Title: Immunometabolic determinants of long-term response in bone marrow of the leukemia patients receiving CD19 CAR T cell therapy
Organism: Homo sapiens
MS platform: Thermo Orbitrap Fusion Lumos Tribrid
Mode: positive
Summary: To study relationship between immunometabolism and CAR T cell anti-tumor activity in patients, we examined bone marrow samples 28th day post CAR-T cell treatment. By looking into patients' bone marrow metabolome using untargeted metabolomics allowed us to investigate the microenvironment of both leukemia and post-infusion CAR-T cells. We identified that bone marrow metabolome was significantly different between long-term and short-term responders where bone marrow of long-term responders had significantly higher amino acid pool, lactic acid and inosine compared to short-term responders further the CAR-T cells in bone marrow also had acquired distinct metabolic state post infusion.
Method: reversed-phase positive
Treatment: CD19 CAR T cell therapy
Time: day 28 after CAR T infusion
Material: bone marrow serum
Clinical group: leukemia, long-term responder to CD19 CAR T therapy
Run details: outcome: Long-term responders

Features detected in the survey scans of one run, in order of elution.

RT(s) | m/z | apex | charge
881 | 139.9873 | 1.1e6 | -
881 | 181.9928 | 7.3e5 | -
883 | 120.0236 | 5.3e5 | -
884 | 126.1364 | 8.2e5 | -
884 | 217.1048 | 6.9e5 | -
885 | 138.9860 | 2.1e6 | 1
885 | 125.9862 | 1.6e6 | -
887 | 114.9714 | 1.0e6 | -
887 | 120.0236 | 5.5e5 | -
888 | 140.9820 | 1.9e6 | 1
888 | 126.9719 | 6.8e5 | -
891 | 138.9861 | 2.3e6 | -
891 | 111.9844 | 5.5e5 | -
892 | 125.9863 | 1.5e6 | -
892 | 217.9596 | 9.7e5 | -
893 | 141.9783 | 2.9e6 | 1
893 | 140.9820 | 2.0e6 | -
893 | 116.9661 | 1.0e6 | -
895 | 195.1227 | 1.8e6 | 1
895 | 239.1491 | 7.6e5 | -
895 | 143.0339 | 6.6e5 | -
895 | 151.0965 | 6.4e5 | -
897 | 124.0869 | 9.6e5 | -
